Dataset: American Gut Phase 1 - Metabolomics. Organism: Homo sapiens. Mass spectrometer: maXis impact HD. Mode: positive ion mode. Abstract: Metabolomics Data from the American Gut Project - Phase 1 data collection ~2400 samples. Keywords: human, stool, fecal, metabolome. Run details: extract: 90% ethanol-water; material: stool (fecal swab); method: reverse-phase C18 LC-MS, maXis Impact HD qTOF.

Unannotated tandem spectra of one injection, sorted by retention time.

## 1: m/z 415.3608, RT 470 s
• 77.062   116
• 117.070   62
• 150.058   69
• 151.076   1000
• 152.079   86
• 167.181   95
• 172.121   62
• 191.107   180
• 309.281   126
• 415.355   119

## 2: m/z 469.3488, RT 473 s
• 95.088   77
• 151.148   129
• 171.137   116
• 227.195   88
• 350.431   121
• 369.356   83
• 466.551   114
• 467.325   90
• 467.536   169
• 469.353   1000

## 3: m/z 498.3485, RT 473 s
• 89.059   296
• 124.078   63
• 133.085   287
• 177.110   157
• 221.136   104
• 311.293   1000
• 312.298   273
• 495.323   272
• 495.830   111
• 498.343   100

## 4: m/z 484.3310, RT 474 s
• 89.058   87
• 137.137   65
• 188.102   94
• 210.114   85
• 221.144   90
• 311.294   1000
• 312.298   95
• 351.706   92
• 464.381   84
• 481.341   99

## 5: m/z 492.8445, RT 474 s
• 89.059   215
• 133.086   210
• 155.099   42
• 171.135   42
• 177.109   128
• 297.282   66
• 311.293   1000
• 312.298   153

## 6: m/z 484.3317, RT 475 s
• 89.059   44
• 133.083   73
• 177.113   65
• 311.293   1000
• 312.295   266
• 464.408   44
• 482.371   44

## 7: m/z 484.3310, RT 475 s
• 97.099   41
• 144.079   59
• 166.093   58
• 171.138   45
• 177.111   66
• 267.264   75
• 311.294   1000
• 312.297   171

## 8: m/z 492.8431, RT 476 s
• 85.102   66
• 89.059   309
• 133.083   216
• 177.113   158
• 311.293   1000
• 312.296   247

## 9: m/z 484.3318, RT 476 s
• 89.057   146
• 123.116   41
• 133.084   73
• 177.111   67
• 267.270   104
• 311.293   1000
• 312.297   264
• 464.410   40

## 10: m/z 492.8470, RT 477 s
• 89.060   173
• 133.083   75
• 177.111   131
• 221.137   47
• 283.180   44
• 311.294   1000
• 312.298   149

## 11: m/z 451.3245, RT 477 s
• 89.059   330
• 98.982   53
• 133.085   339
• 171.135   52
• 177.111   258
• 221.139   88
• 227.202   80
• 267.266   71
• 311.293   1000
• 312.293   203

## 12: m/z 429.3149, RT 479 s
• 83.082   84
• 89.057   257
• 133.085   209
• 166.099   79
• 177.110   92
• 221.153   73
• 267.265   127
• 311.294   1000
• 312.302   177
• 426.777   84

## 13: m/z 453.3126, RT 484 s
• 98.984   556
• 124.082   578
• 133.092   955
• 177.107   667
• 207.123   600
• 257.162   733
• 273.718   667
• 311.293   1000
• 410.359   622
• 441.828   667

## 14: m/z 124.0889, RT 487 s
• 81.070   52
• 83.060   50
• 124.085   1000

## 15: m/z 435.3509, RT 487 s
• 98.984   1000
• 191.108   128
• 199.007   106
• 221.162   86
• 223.114   64
• 283.263   101
• 312.295   64
• 316.223   59
• 433.395   59
• 435.347   57

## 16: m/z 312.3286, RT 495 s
• 101.039   35
• 115.074   42
• 133.062   39
• 133.083   83
• 145.097   42
• 159.183   45
• 258.854   37
• 270.275   43
• 309.221   32
• 312.324   1000

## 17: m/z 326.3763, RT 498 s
• 170.181   46
• 186.219   190
• 205.191   54
• 266.280   70
• 284.293   107
• 285.296   47
• 308.044   49
• 324.206   60
• 324.329   73
• 326.379   1000

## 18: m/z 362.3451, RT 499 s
• 107.085   56
• 109.098   46
• 162.142   79
• 166.124   75
• 185.148   93
• 205.102   58
• 264.240   58
• 268.249   68
• 360.329   95
• 362.341   1000

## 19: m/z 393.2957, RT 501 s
• 109.099   364
• 110.101   62
• 149.017   220
• 163.111   72
• 167.041   153
• 177.107   69
• 335.233   72
• 359.260   65
• 391.325   60
• 393.301   1000

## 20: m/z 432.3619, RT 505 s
• 98.984   466
• 109.100   200
• 110.101   120
• 164.081   591
• 167.066   106
• 189.089   104
• 191.104   1000
• 192.110   127
• 197.008   94
• 432.357   600

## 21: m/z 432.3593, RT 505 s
• 98.983   288
• 151.075   117
• 152.085   147
• 164.084   245
• 189.091   86
• 191.105   778
• 192.109   127
• 193.087   68
• 414.354   70
• 432.359   1000

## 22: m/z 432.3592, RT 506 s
• 98.983   472
• 109.099   113
• 151.072   94
• 152.085   58
• 164.081   343
• 189.089   70
• 191.106   1000
• 192.109   162
• 414.349   117
• 432.359   915

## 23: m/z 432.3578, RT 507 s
• 98.983   727
• 151.074   167
• 152.061   69
• 152.081   163
• 164.081   193
• 189.089   150
• 191.106   953
• 192.109   175
• 415.343   75
• 432.360   1000

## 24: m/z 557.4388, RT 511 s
• 86.058   56
• 115.109   43
• 117.052   43
• 117.089   98
• 144.101   54
• 173.151   55
• 175.132   71
• 233.173   47
• 555.388   736
• 557.441   1000

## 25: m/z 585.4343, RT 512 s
• 117.090   90
• 227.200   96
• 283.259   81
• 311.291   87
• 405.366   94
• 465.371   85
• 582.405   1000
• 582.905   470
• 583.410   371
• 585.436   833

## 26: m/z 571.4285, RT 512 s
• 81.030   90
• 101.095   53
• 115.111   130
• 117.090   86
• 173.153   176
• 185.130   62
• 214.154   172
• 231.195   59
• 233.175   72
• 569.403   1000

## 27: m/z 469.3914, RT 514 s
• 203.031   24
• 203.151   25
• 255.162   23
• 466.324   26
• 466.365   28
• 466.559   41
• 467.336   167
• 467.448   26
• 467.494   39
• 469.386   1000

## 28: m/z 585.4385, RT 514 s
• 87.045   112
• 117.090   218
• 227.202   752
• 582.406   863
• 582.837   118
• 582.904   474
• 583.412   220
• 583.466   120
• 583.908   228
• 585.436   1000

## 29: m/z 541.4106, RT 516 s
• 87.042   126
• 187.114   86
• 282.311   166
• 283.266   183
• 538.535   185
• 539.269   90
• 539.348   95
• 539.390   190
• 539.443   114
• 541.408   1000

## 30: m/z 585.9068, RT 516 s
• 89.057   131
• 115.109   88
• 117.057   74
• 175.131   105
• 227.200   1000
• 228.203   95
• 229.208   99
• 582.902   240
• 583.416   74
• 585.909   308

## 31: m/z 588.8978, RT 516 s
• 117.091   131
• 133.085   147
• 171.140   119
• 227.200   1000
• 228.207   155
• 229.204   121
• 311.290   102
• 585.912   191
• 586.408   116
• 586.902   99

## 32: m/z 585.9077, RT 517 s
• 86.057   121
• 117.088   93
• 199.166   83
• 227.199   1000
• 228.202   194
• 545.375   60
• 567.496   68
• 582.405   87
• 583.459   86
• 585.915   234

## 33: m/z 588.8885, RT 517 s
• 115.111   124
• 117.088   182
• 173.155   137
• 175.132   310
• 227.199   1000
• 228.204   120
• 585.907   130
• 586.401   129
• 586.909   96
• 588.892   388

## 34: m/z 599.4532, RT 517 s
• 87.042   29
• 117.090   51
• 173.153   51
• 214.159   29
• 227.202   121
• 228.205   58
• 279.235   30
• 596.380   31
• 596.419   48
• 599.449   1000

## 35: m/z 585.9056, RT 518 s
• 81.026   70
• 81.068   90
• 86.058   186
• 117.090   200
• 175.131   76
• 183.171   75
• 227.201   1000
• 228.207   125
• 345.346   70
• 585.903   227

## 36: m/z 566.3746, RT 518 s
• 89.060   68
• 227.199   610
• 255.231   77
• 310.308   139
• 311.294   109
• 311.317   143
• 563.377   74
• 563.905   110
• 564.398   71
• 566.377   1000

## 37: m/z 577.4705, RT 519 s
• 117.052   70
• 117.090   146
• 227.199   314
• 283.265   78
• 334.231   69
• 339.325   1000
• 340.327   234
• 559.457   87
• 575.374   71
• 577.469   104

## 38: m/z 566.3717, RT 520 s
• 117.091   63
• 227.200   808
• 228.202   118
• 282.278   180
• 283.261   81
• 310.312   77
• 311.322   63
• 563.339   58
• 563.496   145
• 566.371   1000

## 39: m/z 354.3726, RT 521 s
• 113.094   77
• 177.150   62
• 183.119   74
• 184.075   196
• 261.219   53
• 264.265   74
• 284.293   272
• 352.343   81
• 352.364   83
• 354.370   1000

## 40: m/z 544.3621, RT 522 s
• 81.030   140
• 99.120   106
• 157.108   138
• 227.198   870
• 255.244   121
• 257.175   94
• 541.536   323
• 542.381   140
• 542.514   94
• 544.360   1000

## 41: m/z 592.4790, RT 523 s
• 117.090   372
• 171.136   404
• 175.131   227
• 199.169   743
• 227.200   1000
• 228.202   152
• 255.231   670
• 310.318   194
• 339.324   297
• 592.479   562

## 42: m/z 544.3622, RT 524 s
• 81.029   105
• 87.045   102
• 199.169   121
• 227.198   405
• 228.197   132
• 306.200   116
• 541.421   107
• 541.539   212
• 542.383   240
• 544.360   1000

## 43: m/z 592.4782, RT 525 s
• 115.111   634
• 117.089   569
• 171.137   927
• 175.129   319
• 199.169   842
• 227.200   986
• 233.172   270
• 255.227   880
• 352.247   258
• 592.482   1000

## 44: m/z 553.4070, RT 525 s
• 137.131   40
• 146.101   48
• 227.201   53
• 296.259   38
• 311.297   43
• 327.208   36
• 536.510   33
• 551.354   55
• 551.506   64
• 553.409   1000

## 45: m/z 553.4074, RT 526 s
• 87.043   18
• 89.061   17
• 227.198   21
• 261.238   18
• 282.273   24
• 311.295   32
• 551.364   19
• 551.462   19
• 551.506   20
• 553.408   1000

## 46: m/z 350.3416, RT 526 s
• 125.002   71
• 135.118   68
• 184.071   84
• 307.243   57
• 343.276   106
• 345.156   49
• 348.343   49
• 350.338   1000

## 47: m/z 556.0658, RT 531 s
• 87.042   124
• 117.092   206
• 124.086   156
• 146.110   131
• 175.132   238
• 186.123   138
• 215.142   126
• 227.196   191
• 553.409   1000
• 554.408   441

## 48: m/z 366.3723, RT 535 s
• 83.087   121
• 121.102   125
• 123.113   99
• 139.117   129
• 142.122   142
• 197.129   91
• 325.364   95
• 331.334   228
• 349.352   95
• 366.374   1000

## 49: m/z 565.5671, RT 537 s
• 117.088   87
• 281.291   110
• 282.277   615
• 283.282   168
• 299.307   168
• 309.328   157
• 310.311   531
• 311.312   86
• 327.336   198
• 565.567   1000

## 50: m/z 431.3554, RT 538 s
• 98.983   1000
• 167.070   44
• 217.123   44
• 403.357   43
• 429.276   64
• 431.350   102

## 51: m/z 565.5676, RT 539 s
• 117.090   34
• 281.293   116
• 282.278   508
• 283.281   94
• 299.303   121
• 309.325   127
• 310.311   542
• 311.313   100
• 327.337   92
• 565.567   1000

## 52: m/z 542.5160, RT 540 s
• 87.045   277
• 252.266   150
• 270.281   356
• 284.271   145
• 524.510   311
• 525.506   127
• 539.437   176
• 540.490   155
• 540.532   165
• 542.517   1000

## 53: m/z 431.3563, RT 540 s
• 98.983   1000
• 111.044   60
• 151.076   71
• 167.069   119
• 179.103   54
• 189.090   107
• 267.171   58
• 414.340   65
• 429.289   169
• 431.351   242

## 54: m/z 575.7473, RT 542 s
• 81.029   189
• 117.091   1000
• 175.131   665
• 186.124   139
• 233.176   215
• 244.160   167
• 273.192   208
• 324.285   126
• 560.472   139
• 572.392   142

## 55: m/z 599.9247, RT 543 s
• 87.044   276
• 166.093   164
• 175.142   164
• 227.203   1000
• 228.205   273
• 255.229   542
• 256.236   276
• 597.441   245
• 597.942   206
• 599.925   591

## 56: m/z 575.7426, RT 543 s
• 117.089   1000
• 118.095   168
• 175.133   532
• 186.125   207
• 215.139   210
• 227.204   309
• 233.170   303
• 255.230   176
• 557.463   160
• 573.388   229

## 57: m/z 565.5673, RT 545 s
• 117.090   50
• 281.294   147
• 282.278   555
• 283.280   99
• 299.303   133
• 309.328   105
• 310.310   582
• 311.310   102
• 327.337   142
• 565.568   1000

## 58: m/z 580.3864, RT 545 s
• 81.031   354
• 227.202   360
• 233.165   156
• 255.234   329
• 310.311   129
• 338.305   149
• 561.499   155
• 577.477   120
• 577.917   138
• 580.385   1000

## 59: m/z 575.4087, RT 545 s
• 117.091   1000
• 175.134   604
• 176.135   247
• 177.124   172
• 186.125   390
• 215.145   169
• 227.195   172
• 233.178   468
• 307.264   185
• 573.368   315

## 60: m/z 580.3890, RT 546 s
• 115.074   153
• 117.091   309
• 227.190   161
• 244.162   213
• 255.230   202
• 283.259   133
• 563.553   123
• 578.425   233
• 578.519   119
• 580.386   1000

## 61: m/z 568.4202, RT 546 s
• 117.090   137
• 282.278   988
• 283.281   228
• 299.302   210
• 309.326   208
• 310.311   929
• 311.312   285
• 327.336   132
• 565.568   1000
• 566.569   584

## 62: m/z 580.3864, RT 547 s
• 81.031   188
• 117.091   147
• 255.228   144
• 295.230   90
• 313.282   92
• 564.569   112
• 565.566   87
• 577.897   107
• 577.931   118
• 580.389   1000

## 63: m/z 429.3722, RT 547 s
• 163.111   218
• 165.053   144
• 165.090   738
• 167.072   225
• 179.109   144
• 191.105   132
• 205.123   306
• 217.122   130
• 427.299   269
• 429.377   1000

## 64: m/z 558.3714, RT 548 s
• 87.041   177
• 124.086   1000
• 153.125   111
• 206.141   122
• 279.229   122
• 555.442   210
• 555.513   119
• 556.366   299
• 556.398   309
• 558.374   359

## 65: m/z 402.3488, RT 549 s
• 136.052   224
• 137.059   347
• 138.067   240
• 139.052   68
• 150.066   97
• 163.145   89
• 177.092   264
• 192.109   73
• 400.276   112
• 402.352   1000

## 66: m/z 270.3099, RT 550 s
• 95.083   1000
• 189.113   688
• 215.086   938

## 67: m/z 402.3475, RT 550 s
• 123.043   30
• 125.126   22
• 136.052   28
• 137.059   141
• 138.063   26
• 149.097   30
• 177.091   92
• 400.180   24
• 400.307   22
• 402.350   1000

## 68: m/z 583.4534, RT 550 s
• 117.091   94
• 175.134   66
• 233.173   53
• 263.236   59
• 273.182   45
• 282.270   46
• 338.307   68
• 580.554   58
• 581.440   272
• 583.453   1000

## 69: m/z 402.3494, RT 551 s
• 123.041   45
• 137.058   265
• 138.067   120
• 159.081   49
• 163.076   100
• 177.091   425
• 191.102   63
• 192.114   59
• 400.359   74
• 402.345   1000

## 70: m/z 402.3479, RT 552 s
• 113.129   96
• 124.048   85
• 125.058   82
• 137.058   486
• 141.960   119
• 150.064   164
• 177.092   506
• 188.153   102
• 190.902   107
• 402.349   1000

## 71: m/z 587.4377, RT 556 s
• 115.073   234
• 117.091   1000
• 175.132   917
• 203.131   216
• 233.174   793
• 349.252   303
• 352.246   243
• 566.550   220
• 584.439   683
• 585.412   257

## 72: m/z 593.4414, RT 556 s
• 117.089   390
• 175.132   326
• 215.147   148
• 236.236   411
• 254.249   164
• 264.268   968
• 265.273   365
• 310.309   174
• 576.572   1000
• 577.577   582

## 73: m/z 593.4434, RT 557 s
• 117.091   283
• 175.130   184
• 236.236   375
• 252.267   201
• 264.268   1000
• 265.269   195
• 282.276   169
• 310.313   173
• 576.572   932
• 577.576   268

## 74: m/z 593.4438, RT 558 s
• 117.088   436
• 175.133   232
• 233.173   216
• 236.235   468
• 264.269   812
• 265.272   218
• 282.278   438
• 310.310   318
• 576.577   1000
• 577.574   364

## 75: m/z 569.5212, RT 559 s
• 117.089   131
• 227.199   182
• 282.279   389
• 283.281   385
• 284.285   187
• 299.303   126
• 310.312   423
• 311.314   367
• 566.572   1000
• 567.573   338

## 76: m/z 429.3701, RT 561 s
• 133.085   102
• 137.092   115
• 165.090   475
• 167.071   181
• 189.092   99
• 193.093   151
• 205.120   299
• 414.340   115
• 427.303   309
• 429.374   1000

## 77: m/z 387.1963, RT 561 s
• 97.065   54
• 109.066   111
• 119.085   64
• 338.343   74
• 341.181   57
• 351.759   153
• 385.254   111
• 385.288   151
• 385.347   97
• 387.198   1000

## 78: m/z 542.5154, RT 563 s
• 240.272   43
• 252.268   199
• 253.270   55
• 270.278   271
• 272.257   71
• 506.491   53
• 524.505   672
• 525.509   273
• 526.511   41
• 542.516   1000

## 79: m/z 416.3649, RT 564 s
• 109.098   55
• 150.071   167
• 151.073   839
• 152.079   184
• 162.066   55
• 187.111   55
• 205.121   68
• 222.126   63
• 247.202   60
• 416.365   1000

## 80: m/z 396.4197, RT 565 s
• 85.100   31
• 172.171   64
• 184.069   32
• 199.078   49
• 200.192   35
• 284.289   33
• 319.163   54
• 384.157   33
• 394.284   36
• 396.423   1000

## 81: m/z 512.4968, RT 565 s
• 270.279   247
• 284.291   136
• 288.292   194
• 492.469   302
• 493.471   292
• 494.492   1000
• 495.500   222
• 496.491   131
• 510.443   123
• 512.501   854

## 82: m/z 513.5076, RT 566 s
• 242.249   482
• 243.252   229
• 252.269   502
• 270.277   473
• 283.264   224
• 284.295   273
• 288.289   257
• 492.485   249
• 494.491   1000
• 513.503   514

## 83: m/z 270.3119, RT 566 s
• 85.098   34
• 121.059   29
• 127.108   40
• 139.035   31
• 153.049   47
• 210.144   32
• 270.313   1000

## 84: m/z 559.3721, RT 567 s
• 124.087   77
• 266.279   91
• 284.293   186
• 520.510   113
• 538.519   466
• 539.524   146
• 556.531   1000
• 557.367   62
• 557.474   68
• 557.535   508

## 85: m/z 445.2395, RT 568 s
• 119.049   104
• 139.077   153
• 149.136   101
• 165.089   136
• 225.173   128
• 399.229   125
• 400.234   150
• 443.306   191
• 443.341   515
• 445.241   1000

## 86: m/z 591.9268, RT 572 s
• 183.174   445
• 236.230   428
• 252.272   496
• 264.267   824
• 283.262   1000
• 310.311   798
• 577.568   504
• 589.381   521
• 589.567   437
• 591.918   622

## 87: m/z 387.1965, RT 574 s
• 283.154   54
• 339.252   70
• 370.309   73
• 371.226   46
• 376.713   86
• 385.253   226
• 385.285   126
• 385.345   67
• 387.200   1000

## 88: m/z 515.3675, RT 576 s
• 151.110   304
• 165.090   353
• 219.211   490
• 220.199   294
• 283.264   1000
• 302.305   333
• 350.162   500
• 369.362   382
• 512.500   637
• 513.475   579

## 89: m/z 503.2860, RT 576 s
• 211.108   51
• 312.368   40
• 412.290   47
• 457.275   101
• 483.346   40
• 485.435   59
• 501.340   121
• 501.382   152
• 501.519   73
• 503.281   1000

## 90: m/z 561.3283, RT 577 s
• 95.090   174
• 124.088   391
• 282.285   107
• 513.367   130
• 515.325   125
• 515.357   87
• 558.376   87
• 559.383   944
• 559.519   133
• 561.327   1000

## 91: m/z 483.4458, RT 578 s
• 139.112   55
• 157.121   50
• 257.262   71
• 265.259   112
• 421.249   65
• 465.380   50
• 480.321   91
• 480.514   1000
• 481.265   189
• 481.517   747

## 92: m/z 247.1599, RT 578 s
• 124.084   1000
• 125.089   102
• 148.085   57
• 166.114   79
• 189.112   119
• 191.172   47
• 247.160   216

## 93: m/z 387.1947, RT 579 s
• 269.132   88
• 283.152   61
• 325.938   64
• 341.190   122
• 368.390   66
• 375.017   77
• 385.214   80
• 385.258   445
• 385.339   113
• 387.198   1000

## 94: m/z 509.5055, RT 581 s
• 133.082   157
• 243.245   150
• 253.264   212
• 254.252   205
• 256.275   123
• 282.277   696
• 283.282   314
• 491.505   177
• 507.340   123
• 509.504   1000

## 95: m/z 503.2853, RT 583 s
• 87.044   48
• 182.090   46
• 339.295   58
• 353.137   58
• 457.268   63
• 486.504   48
• 500.332   53
• 500.510   64
• 501.512   69
• 503.278   1000

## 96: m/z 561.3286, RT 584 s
• 227.203   114
• 228.226   88
• 515.328   127
• 558.539   82
• 559.272   82
• 559.298   99
• 559.377   1000
• 559.432   116
• 559.509   136
• 561.323   927

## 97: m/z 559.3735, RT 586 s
• 87.042   91
• 227.202   100
• 284.289   115
• 322.291   107
• 515.313   159
• 539.537   112
• 556.370   168
• 556.533   105
• 557.529   122
• 559.380   1000

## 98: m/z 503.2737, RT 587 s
• 81.032   431
• 133.081   396
• 227.200   431
• 241.093   534
• 283.166   500
• 292.243   552
• 382.956   689
• 457.277   1000
• 484.457   586
• 501.373   707

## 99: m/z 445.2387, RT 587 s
• 143.930   52
• 259.247   43
• 261.080   41
• 265.224   53
• 341.197   78
• 398.290   43
• 399.236   55
• 443.309   198
• 443.341   188
• 445.242   1000

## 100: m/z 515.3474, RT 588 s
• 177.104   510
• 209.115   449
• 467.369   633
• 470.304   510
• 495.501   510
• 512.361   531
• 512.414   959
• 512.486   1000
• 513.348   694
• 513.483   857
